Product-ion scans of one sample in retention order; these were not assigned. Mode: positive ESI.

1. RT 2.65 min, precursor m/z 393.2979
(132.9431, 13)
(184.0151, 13)
(248.9929, 12)
(249.0133, 15)
(259.8746, 20)
(268.9174, 16)
(301.0308, 14)
(324.9137, 21)
(356.9155, 13)
(393.2982, 100)

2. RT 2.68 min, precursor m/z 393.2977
(83.0527, 10)
(150.0239, 10)
(177.0132, 12)
(265.2585, 13)
(292.9220, 11)
(311.2061, 9)
(320.8203, 14)
(321.0522, 10)
(346.9956, 10)
(393.2972, 100)

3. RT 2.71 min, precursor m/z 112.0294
(83.0855, 16)
(88.0239, 19)
(89.9404, 15)
(90.0136, 20)
(93.0221, 73)
(99.9449, 17)
(100.0283, 24)
(102.0241, 18)
(106.0255, 23)
(112.0298, 100)

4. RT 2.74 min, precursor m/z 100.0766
(87.0051, 6)
(88.0252, 10)
(97.0113, 11)
(100.0775, 100)

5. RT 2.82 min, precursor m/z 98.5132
(82.9960, 16)
(87.0041, 100)
(88.0042, 16)
(96.0097, 90)

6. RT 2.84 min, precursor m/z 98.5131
(77.9981, 27)
(80.9753, 9)
(82.0679, 8)
(82.9986, 23)
(87.0054, 100)
(96.0114, 24)

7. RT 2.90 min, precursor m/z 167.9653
(84.9621, 100)
(102.9729, 13)
(105.9630, 63)
(109.0662, 18)
(125.9883, 41)
(127.0719, 16)
(143.9994, 26)
(149.9534, 35)
(152.1040, 15)
(167.9636, 14)

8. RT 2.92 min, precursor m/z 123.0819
(79.0199, 4)
(84.9604, 3)
(88.0249, 11)
(90.9508, 5)
(97.0299, 10)
(99.9458, 3)
(104.0098, 6)
(108.0604, 3)
(113.9676, 3)
(123.0816, 100)

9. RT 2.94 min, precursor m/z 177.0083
(84.9604, 26)
(91.0535, 34)
(119.0515, 22)
(131.0015, 50)
(135.0041, 29)
(149.0134, 100)
(150.0125, 28)
(158.9637, 73)
(167.0230, 88)
(177.0073, 44)

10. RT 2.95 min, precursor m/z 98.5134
(78.0000, 39)
(79.0220, 8)
(82.0664, 13)
(86.0111, 9)
(87.0048, 100)
(87.0709, 8)
(88.0254, 11)
(88.9528, 7)
(96.0103, 81)
(96.1014, 4)

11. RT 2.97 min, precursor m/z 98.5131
(77.9994, 26)
(81.9761, 3)
(87.0051, 100)
(88.0232, 7)
(90.0097, 4)
(96.0097, 59)
(97.0097, 6)

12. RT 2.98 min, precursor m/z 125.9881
(75.0114, 9)
(81.0739, 10)
(84.0195, 6)
(84.9608, 100)
(90.9066, 6)
(93.0222, 6)
(97.9318, 6)
(98.0605, 7)
(109.0313, 7)
(125.9864, 6)

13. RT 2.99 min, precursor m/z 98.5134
(77.9689, 6)
(78.0002, 30)
(81.0365, 10)
(86.0072, 5)
(87.0053, 100)
(87.0659, 9)
(96.0111, 70)

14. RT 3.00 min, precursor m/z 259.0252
(131.0028, 100)
(154.9774, 28)
(166.9766, 26)
(168.9742, 20)
(184.9897, 63)
(186.9907, 18)
(202.9944, 27)
(219.9364, 20)
(223.0500, 84)
(236.0075, 25)

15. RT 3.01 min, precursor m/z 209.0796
(84.9605, 24)
(98.0637, 20)
(125.9518, 16)
(125.9912, 24)
(143.9544, 16)
(173.0462, 21)
(182.9639, 19)
(184.9600, 15)
(191.1239, 16)
(209.0816, 100)

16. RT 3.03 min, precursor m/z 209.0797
(116.9344, 19)
(122.9805, 20)
(125.9871, 27)
(132.9611, 17)
(143.9984, 19)
(148.1023, 19)
(161.0405, 19)
(168.9438, 29)
(186.1196, 22)
(209.0792, 100)

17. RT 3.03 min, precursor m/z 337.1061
(155.0046, 16)
(179.0125, 16)
(181.0842, 34)
(204.0379, 23)
(218.8851, 19)
(221.0318, 19)
(255.0306, 25)
(263.0019, 17)
(290.8780, 22)
(337.1051, 100)

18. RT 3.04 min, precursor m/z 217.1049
(95.0875, 17)
(100.9921, 13)
(125.9835, 14)
(128.9905, 15)
(133.0647, 11)
(141.0763, 12)
(188.8941, 13)
(193.0039, 14)
(195.0211, 33)
(217.1055, 100)

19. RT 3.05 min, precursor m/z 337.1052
(131.0038, 13)
(153.0478, 16)
(158.9612, 12)
(187.0274, 12)
(212.1451, 13)
(238.0625, 13)
(273.9002, 17)
(299.0198, 15)
(335.1705, 14)
(337.1051, 100)

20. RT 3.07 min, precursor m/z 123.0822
(79.0180, 8)
(88.0230, 13)
(90.9436, 8)
(96.0442, 8)
(99.9498, 12)
(105.0674, 7)
(113.0378, 8)
(113.9613, 7)
(113.9984, 8)
(123.0814, 100)

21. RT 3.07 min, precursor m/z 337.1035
(119.0892, 100)
(156.9919, 68)
(169.0872, 77)
(180.9821, 67)
(183.0991, 67)
(187.0286, 72)
(265.9283, 92)
(281.2152, 77)
(295.1876, 80)
(325.9942, 63)

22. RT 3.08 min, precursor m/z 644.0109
(223.9635, 11)
(264.8709, 9)
(303.8925, 8)
(372.3328, 9)
(377.3626, 8)
(402.4497, 8)
(457.8520, 9)
(526.5124, 13)
(527.8608, 8)
(644.0118, 100)

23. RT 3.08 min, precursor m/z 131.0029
(75.0098, 44)
(84.9607, 86)
(87.0069, 80)
(90.9069, 44)
(97.0268, 44)
(113.9626, 100)
(117.0389, 54)
(121.0282, 82)
(121.9637, 74)
(131.0001, 44)

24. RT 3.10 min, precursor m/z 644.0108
(131.0028, 11)
(177.9195, 11)
(181.9243, 13)
(226.1230, 11)
(306.9039, 11)
(327.3799, 10)
(340.9699, 11)
(362.4463, 11)
(532.8080, 10)
(644.0155, 100)

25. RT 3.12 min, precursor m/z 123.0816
(83.9909, 8)
(88.0292, 12)
(90.9496, 23)
(91.9503, 13)
(104.0136, 10)
(104.9629, 11)
(105.9382, 8)
(113.9647, 94)
(115.9443, 16)
(123.0824, 100)

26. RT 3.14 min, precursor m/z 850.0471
(164.9602, 12)
(193.9978, 12)
(299.9262, 11)
(311.9586, 13)
(318.9176, 10)
(319.9301, 12)
(427.7633, 12)
(482.3040, 10)
(509.7155, 15)
(807.9937, 100)

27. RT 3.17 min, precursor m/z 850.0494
(228.9107, 26)
(229.9375, 20)
(319.9319, 41)
(542.8685, 20)
(555.8111, 19)
(574.3033, 21)
(718.9479, 20)
(808.0043, 100)
(808.9938, 52)
(820.4880, 24)

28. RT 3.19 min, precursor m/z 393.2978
(189.0446, 10)
(223.0520, 10)
(260.8875, 11)
(294.9719, 10)
(302.9105, 10)
(302.9351, 10)
(307.0018, 12)
(321.2119, 14)
(391.1411, 10)
(393.2973, 100)

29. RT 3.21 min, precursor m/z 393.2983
(105.9330, 14)
(149.0232, 21)
(197.8589, 10)
(219.0169, 10)
(257.0590, 14)
(311.1653, 10)
(345.1572, 10)
(347.1857, 20)
(349.0144, 16)
(393.2953, 100)

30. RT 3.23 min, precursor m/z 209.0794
(75.0449, 11)
(84.9587, 13)
(97.0283, 8)
(107.0596, 7)
(134.0315, 8)
(135.0235, 8)
(166.9830, 10)
(179.9839, 7)
(184.0253, 8)
(209.0816, 100)

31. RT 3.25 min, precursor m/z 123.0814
(88.0235, 20)
(90.9495, 29)
(91.0515, 15)
(95.0526, 14)
(99.9507, 42)
(112.0063, 14)
(112.0415, 16)
(113.9642, 73)
(115.9471, 15)
(123.0825, 100)

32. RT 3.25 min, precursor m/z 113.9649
(85.9994, 11)
(88.9557, 9)
(90.9485, 39)
(90.9988, 17)
(91.9983, 10)
(95.0504, 8)
(100.0083, 8)
(100.9454, 38)
(104.0116, 11)
(113.9650, 100)

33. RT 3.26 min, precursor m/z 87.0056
(82.9639, 100)
(82.9783, 76)

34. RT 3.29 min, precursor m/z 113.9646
(90.9502, 22)
(91.0235, 5)
(91.1229, 5)
(92.0009, 6)
(95.0522, 5)
(100.0086, 7)
(100.9434, 10)
(103.0084, 4)
(104.0121, 6)
(113.9653, 100)

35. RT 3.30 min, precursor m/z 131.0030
(78.9974, 59)
(82.9980, 34)
(87.0028, 52)
(88.0180, 38)
(90.9049, 34)
(106.0310, 53)
(112.0292, 53)
(113.9666, 100)
(121.9656, 77)
(122.0191, 54)

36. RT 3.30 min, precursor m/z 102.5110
(79.0198, 50)
(81.0156, 3)
(84.9605, 1)
(85.0303, 2)
(87.9066, 2)
(88.0244, 100)
(97.0299, 40)
(98.0282, 3)

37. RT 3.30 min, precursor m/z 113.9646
(81.9985, 5)
(90.9480, 33)
(91.0024, 5)
(91.0594, 5)
(95.0496, 5)
(97.0645, 8)
(100.0098, 8)
(100.0294, 7)
(101.0083, 6)
(113.9645, 100)

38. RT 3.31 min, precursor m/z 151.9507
(107.9284, 10)
(107.9596, 100)
(121.0315, 13)
(123.1160, 10)
(125.0393, 25)
(131.0043, 20)
(133.0069, 10)
(133.0250, 17)
(137.0463, 11)
(151.9487, 15)

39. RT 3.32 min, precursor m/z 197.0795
(123.0445, 19)
(132.0452, 9)
(145.9403, 11)
(151.9666, 10)
(152.9325, 13)
(154.9336, 14)
(158.0008, 12)
(161.0633, 14)
(183.9152, 13)
(197.0809, 100)

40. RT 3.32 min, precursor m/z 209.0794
(115.0060, 8)
(131.0031, 8)
(141.0948, 9)
(160.9565, 13)
(161.0934, 9)
(168.9425, 9)
(171.9418, 8)
(181.0431, 8)
(191.0717, 12)
(209.0779, 100)

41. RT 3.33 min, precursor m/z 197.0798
(110.9649, 14)
(123.0406, 14)
(133.0135, 16)
(141.0577, 14)
(152.0609, 23)
(164.0253, 13)
(169.9615, 14)
(173.9585, 13)
(174.9748, 21)
(197.0793, 100)

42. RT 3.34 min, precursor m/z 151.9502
(90.9777, 15)
(93.0695, 25)
(98.9812, 14)
(107.9607, 100)
(112.0275, 14)
(121.0604, 19)
(133.0249, 16)
(136.0836, 16)
(142.9404, 19)
(147.0301, 20)

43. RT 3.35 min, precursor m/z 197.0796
(83.0122, 9)
(84.9600, 7)
(91.0579, 6)
(123.0422, 15)
(123.0812, 7)
(135.9768, 6)
(154.9419, 10)
(155.9751, 7)
(176.0170, 9)
(197.0784, 100)

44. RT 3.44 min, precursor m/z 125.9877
(84.0191, 8)
(84.9607, 100)
(93.0217, 22)
(97.0303, 7)
(102.9722, 7)
(103.0008, 5)
(103.1410, 6)
(111.0366, 5)
(120.9834, 6)
(121.9828, 6)

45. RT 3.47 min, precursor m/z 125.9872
(81.0701, 10)
(84.9614, 100)
(85.0655, 10)
(85.9467, 9)
(93.0225, 10)
(93.0517, 10)
(103.0237, 10)
(113.0361, 11)
(116.9760, 10)
(120.9790, 18)

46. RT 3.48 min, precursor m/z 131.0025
(82.9982, 50)
(84.9590, 65)
(85.0100, 46)
(88.0086, 43)
(96.0127, 50)
(97.9998, 63)
(112.0275, 86)
(113.9640, 100)
(121.9646, 73)
(131.0020, 62)

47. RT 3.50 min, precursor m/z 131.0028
(84.9613, 29)
(88.0038, 22)
(88.9093, 42)
(98.0008, 22)
(98.0189, 26)
(112.0307, 100)
(113.9636, 39)
(117.0436, 26)
(121.9566, 22)
(121.9734, 26)

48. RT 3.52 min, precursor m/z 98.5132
(79.0196, 29)
(87.0046, 100)
(95.0130, 21)
(96.0114, 95)
(96.0365, 15)

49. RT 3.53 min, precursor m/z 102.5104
(79.0197, 60)
(84.9616, 2)
(86.9951, 2)
(88.0245, 100)
(89.0041, 2)
(89.0254, 3)
(93.0192, 3)
(97.0299, 40)

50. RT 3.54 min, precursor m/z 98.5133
(78.0012, 31)
(82.0022, 12)
(82.9990, 17)
(86.0076, 15)
(87.0044, 90)
(88.0257, 15)
(95.0176, 13)
(96.0106, 100)
(96.8831, 13)
(97.0060, 17)

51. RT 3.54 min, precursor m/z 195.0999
(108.9629, 15)
(109.9602, 70)
(138.0680, 15)
(149.0124, 10)
(152.9626, 10)
(153.9506, 52)
(170.9638, 32)
(171.9599, 52)
(173.0627, 9)
(195.0986, 100)

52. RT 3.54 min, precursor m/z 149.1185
(104.0340, 12)
(105.9645, 100)
(113.0345, 9)
(117.0917, 27)
(122.0197, 9)
(127.0426, 12)
(130.0116, 9)
(131.1073, 12)
(139.9856, 14)
(144.9536, 9)

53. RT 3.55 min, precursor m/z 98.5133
(78.0006, 14)
(81.9378, 14)
(87.0048, 74)
(88.0048, 15)
(96.0108, 100)
(96.9997, 10)

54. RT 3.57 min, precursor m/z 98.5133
(82.9996, 11)
(87.0052, 100)
(96.0112, 32)
(97.0099, 27)

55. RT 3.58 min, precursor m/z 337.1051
(132.0466, 13)
(171.1012, 31)
(183.0368, 13)
(237.0311, 12)
(247.0992, 11)
(250.9305, 12)
(290.8837, 24)
(290.9619, 11)
(313.8953, 11)
(337.1067, 100)

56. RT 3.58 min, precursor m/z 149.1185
(105.9639, 100)
(116.9651, 8)
(118.9695, 9)
(122.0191, 8)
(123.9576, 8)
(123.9820, 11)
(131.0019, 12)
(137.0424, 9)
(139.0045, 8)
(139.9839, 11)

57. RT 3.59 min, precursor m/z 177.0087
(84.9621, 23)
(99.0489, 24)
(125.0424, 30)
(131.0022, 85)
(135.0714, 23)
(149.0145, 57)
(150.0184, 35)
(155.0278, 28)
(167.0248, 91)
(177.0092, 100)

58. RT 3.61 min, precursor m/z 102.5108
(79.0199, 58)
(81.0141, 3)
(84.9592, 2)
(88.0244, 100)
(89.9474, 1)
(90.0090, 2)
(91.0032, 10)
(97.0295, 50)
(100.0083, 6)
(101.0088, 3)

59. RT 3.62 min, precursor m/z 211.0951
(84.9590, 19)
(111.0441, 36)
(115.0341, 17)
(123.0415, 39)
(126.9630, 23)
(138.0593, 20)
(143.9984, 19)
(150.9384, 31)
(170.9494, 31)
(211.0939, 100)

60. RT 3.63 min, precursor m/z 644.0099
(221.0104, 13)
(246.9172, 18)
(275.2015, 17)
(342.9864, 15)
(350.8168, 14)
(374.9413, 13)
(453.3695, 14)
(509.0128, 17)
(523.3495, 27)
(644.0103, 100)

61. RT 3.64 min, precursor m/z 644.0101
(146.0611, 10)
(328.2914, 11)
(337.9469, 10)
(429.3188, 10)
(500.0929, 10)
(507.9249, 10)
(527.7750, 13)
(543.1863, 14)
(564.0572, 10)
(644.0129, 100)

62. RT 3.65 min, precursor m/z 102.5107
(79.0196, 56)
(81.9976, 5)
(82.0221, 2)
(84.8719, 5)
(84.9600, 2)
(88.0241, 100)
(97.0303, 53)

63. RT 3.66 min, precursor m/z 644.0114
(150.9394, 13)
(389.9943, 12)
(418.8878, 11)
(437.2411, 15)
(477.4572, 13)
(478.9079, 14)
(502.4236, 16)
(549.9071, 12)
(601.1260, 11)
(644.0106, 100)

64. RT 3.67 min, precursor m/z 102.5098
(79.0198, 75)
(84.0179, 3)
(85.0663, 4)
(88.0245, 100)
(88.1028, 3)
(90.0924, 3)
(91.0015, 6)
(97.0293, 51)
(99.0255, 3)
(100.0072, 7)

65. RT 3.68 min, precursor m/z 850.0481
(317.9398, 11)
(482.9943, 14)
(552.4440, 10)
(587.9161, 12)
(669.2706, 14)
(675.9725, 11)
(725.5159, 11)
(808.0052, 100)
(809.0204, 22)
(850.0486, 41)

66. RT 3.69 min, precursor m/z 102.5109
(79.0194, 58)
(80.0280, 3)
(81.9971, 3)
(88.0041, 2)
(88.0242, 100)
(89.0204, 4)
(90.0172, 2)
(92.0017, 6)
(93.0231, 3)
(97.0293, 42)

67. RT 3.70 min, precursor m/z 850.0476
(175.9877, 15)
(267.9120, 12)
(488.0318, 12)
(516.9757, 14)
(567.3588, 11)
(606.2231, 16)
(675.9753, 12)
(682.3039, 11)
(808.0056, 100)
(850.0353, 28)

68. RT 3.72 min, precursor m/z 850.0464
(319.9341, 11)
(471.9661, 11)
(474.8275, 10)
(628.5361, 9)
(656.9986, 13)
(744.3331, 10)
(808.0004, 100)
(809.0084, 11)
(810.0195, 11)
(850.0454, 12)

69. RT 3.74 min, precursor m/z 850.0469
(183.9545, 18)
(201.0884, 18)
(359.9438, 18)
(455.7653, 17)
(646.0574, 16)
(655.9648, 20)
(679.8524, 20)
(807.9937, 100)
(809.0120, 21)
(850.0460, 22)

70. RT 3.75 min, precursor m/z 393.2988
(150.9243, 9)
(164.9801, 8)
(182.9530, 10)
(195.0207, 9)
(264.9651, 9)
(311.9426, 9)
(323.9413, 8)
(329.1819, 13)
(347.1894, 10)
(393.2944, 100)

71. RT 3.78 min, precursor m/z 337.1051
(100.9464, 15)
(194.9988, 17)
(208.9885, 26)
(249.0108, 14)
(279.0197, 15)
(281.0409, 16)
(293.8741, 22)
(294.0441, 26)
(315.1523, 16)
(337.1085, 100)

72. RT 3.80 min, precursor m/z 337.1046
(166.9826, 11)
(171.0585, 10)
(171.8908, 11)
(181.0896, 10)
(195.1033, 12)
(207.0821, 12)
(223.1278, 11)
(248.9152, 11)
(291.1225, 10)
(337.1043, 100)

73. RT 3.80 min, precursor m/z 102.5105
(79.0195, 49)
(82.9327, 2)
(88.0246, 100)
(88.0714, 3)
(91.0021, 2)
(97.0302, 55)
(98.0296, 3)
(100.0074, 2)
(100.0509, 1)

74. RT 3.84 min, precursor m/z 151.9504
(83.0497, 12)
(97.0666, 9)
(107.9612, 100)
(107.9893, 11)
(108.9619, 16)
(109.1038, 19)
(125.9742, 13)
(131.0074, 7)
(146.0334, 9)
(151.9487, 7)

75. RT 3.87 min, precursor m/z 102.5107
(79.0198, 65)
(81.9988, 3)
(88.0244, 100)
(89.0225, 5)
(91.0010, 5)
(92.0108, 3)
(97.0298, 72)
(98.0264, 3)
(100.0073, 3)
(100.0346, 3)

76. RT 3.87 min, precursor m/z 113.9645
(81.9965, 15)
(82.9959, 27)
(90.9482, 52)
(91.0019, 79)
(91.9994, 34)
(100.0061, 19)
(101.0057, 13)
(103.0067, 12)
(108.9596, 19)
(113.9650, 100)

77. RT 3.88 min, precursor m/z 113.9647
(81.9961, 15)
(86.9974, 6)
(90.9476, 10)
(91.0027, 52)
(92.0010, 15)
(97.0244, 7)
(100.0082, 25)
(100.9474, 11)
(101.0059, 8)
(113.9646, 100)

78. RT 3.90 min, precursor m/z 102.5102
(79.0204, 35)
(84.0146, 5)
(88.0247, 100)
(88.1256, 3)
(89.0223, 5)
(91.0024, 5)
(95.0072, 3)
(97.0298, 67)
(98.0287, 4)
(100.0087, 4)

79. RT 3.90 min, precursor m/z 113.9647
(90.9486, 30)
(91.0022, 66)
(92.0007, 23)
(93.0219, 8)
(100.0079, 22)
(100.9452, 9)
(101.0151, 9)
(108.9589, 8)
(110.0117, 10)
(113.9644, 100)

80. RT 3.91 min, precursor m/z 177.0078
(112.0324, 15)
(118.9986, 12)
(125.0177, 25)
(131.0031, 100)
(135.0002, 17)
(149.0120, 61)
(150.0141, 22)
(164.9869, 13)
(167.0248, 13)
(177.0092, 67)

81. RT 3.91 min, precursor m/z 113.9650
(81.9966, 9)
(82.0131, 5)
(90.9492, 25)
(91.0034, 37)
(92.0017, 27)
(99.0092, 5)
(100.0097, 25)
(100.9470, 5)
(101.0051, 11)
(113.9645, 100)

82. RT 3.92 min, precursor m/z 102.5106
(79.0187, 34)
(81.9990, 2)
(84.9609, 3)
(85.0230, 2)
(88.0249, 100)
(91.0012, 6)
(97.0303, 38)
(101.0081, 3)

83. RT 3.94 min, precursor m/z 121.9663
(79.0197, 35)
(80.9342, 10)
(88.0244, 100)
(97.0298, 46)
(99.9553, 7)
(105.0359, 8)
(109.0212, 7)
(113.9651, 38)
(115.9431, 9)
(121.9640, 34)

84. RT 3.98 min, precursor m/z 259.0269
(131.0030, 80)
(140.0485, 21)
(149.0131, 70)
(167.0275, 35)
(168.9726, 22)
(184.9875, 46)
(201.0804, 23)
(202.9993, 22)
(223.0500, 100)
(259.0246, 37)

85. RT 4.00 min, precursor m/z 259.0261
(110.9988, 12)
(131.0031, 100)
(133.9796, 11)
(137.0942, 19)
(149.0183, 16)
(166.9794, 44)
(184.9902, 29)
(217.9953, 17)
(223.0487, 53)
(257.0391, 13)

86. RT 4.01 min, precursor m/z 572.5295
(131.0021, 30)
(282.9384, 21)
(343.0102, 17)
(429.0450, 19)
(479.3522, 14)
(526.5025, 100)
(526.9916, 15)
(535.5109, 17)
(547.0384, 16)
(549.0160, 14)

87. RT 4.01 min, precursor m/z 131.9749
(86.0592, 13)
(88.0127, 15)
(93.0220, 17)
(97.0106, 15)
(99.0230, 26)
(106.0288, 15)
(112.0288, 100)
(120.0281, 16)
(121.0332, 17)
(121.9691, 20)

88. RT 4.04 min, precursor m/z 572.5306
(131.0013, 12)
(172.9734, 10)
(212.8984, 8)
(226.9995, 18)
(242.9784, 8)
(470.5156, 11)
(488.6701, 11)
(526.5029, 100)
(527.0140, 23)
(535.5228, 13)

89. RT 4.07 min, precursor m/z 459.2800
(89.0611, 78)
(133.0884, 100)
(135.0977, 14)
(216.8357, 14)
(219.9627, 14)
(222.1511, 24)
(285.0850, 15)
(312.9636, 18)
(320.9448, 16)
(367.1448, 14)

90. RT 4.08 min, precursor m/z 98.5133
(82.9972, 5)
(87.0050, 100)
(88.9517, 4)
(95.0138, 6)
(96.0111, 53)
(97.0114, 4)

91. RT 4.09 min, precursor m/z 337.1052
(141.0012, 14)
(178.0777, 12)
(183.0145, 11)
(216.9455, 13)
(240.9497, 12)
(263.0042, 17)
(290.8740, 11)
(297.0551, 13)
(307.1051, 14)
(337.1023, 100)

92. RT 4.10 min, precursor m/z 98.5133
(77.0434, 6)
(77.9988, 26)
(79.0188, 6)
(81.9417, 7)
(86.0094, 7)
(87.0057, 100)
(96.0099, 98)

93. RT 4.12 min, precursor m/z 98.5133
(78.0003, 23)
(82.0647, 7)
(82.9292, 6)
(83.0007, 9)
(86.9817, 8)
(87.0049, 85)
(88.0058, 16)
(95.0150, 10)
(96.0110, 100)
(97.0115, 35)

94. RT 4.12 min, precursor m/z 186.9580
(75.0288, 47)
(97.9699, 38)
(111.0809, 31)
(128.9514, 100)
(145.1057, 32)
(163.1155, 88)
(163.9456, 63)
(169.0878, 37)
(181.1299, 33)
(181.9504, 39)

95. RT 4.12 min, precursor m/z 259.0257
(101.0600, 27)
(131.0027, 77)
(141.1007, 23)
(149.0151, 60)
(166.9779, 45)
(184.9891, 34)
(223.0517, 100)
(224.0560, 22)
(237.0359, 30)
(259.0254, 19)

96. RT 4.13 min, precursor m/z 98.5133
(78.0002, 18)
(86.9306, 4)
(86.9449, 2)
(86.9829, 7)
(87.0054, 100)
(88.0016, 4)
(94.9996, 5)
(95.0139, 7)
(95.9860, 3)
(96.0107, 93)

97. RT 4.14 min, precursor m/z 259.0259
(116.9649, 24)
(131.0027, 98)
(166.9809, 40)
(184.9895, 47)
(186.9863, 27)
(200.9896, 25)
(217.9929, 21)
(223.0498, 100)
(236.0036, 22)
(259.0278, 20)

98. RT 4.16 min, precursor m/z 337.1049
(102.9737, 60)
(133.0619, 51)
(140.0068, 62)
(153.0885, 51)
(227.0515, 55)
(229.1111, 51)
(241.9456, 64)
(244.9500, 75)
(247.0522, 100)
(325.1421, 52)

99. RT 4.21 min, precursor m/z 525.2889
(255.9094, 9)
(273.9401, 13)
(276.8452, 9)
(313.0655, 12)
(350.8838, 11)
(424.8641, 9)
(427.4911, 10)
(472.3596, 8)
(482.8359, 9)
(525.2849, 100)

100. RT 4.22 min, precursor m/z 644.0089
(185.1320, 13)
(363.3560, 15)
(437.4352, 12)
(488.4247, 16)
(494.3827, 12)
(530.4706, 14)
(562.3442, 13)
(592.9914, 14)
(602.3119, 21)
(644.0093, 100)

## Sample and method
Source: Mus musculus
Mass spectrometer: maXis 4G
Preparation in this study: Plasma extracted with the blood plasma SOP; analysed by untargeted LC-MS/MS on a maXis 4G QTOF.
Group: germ-free mouse
Dataset: Nobel twin study blood plasma
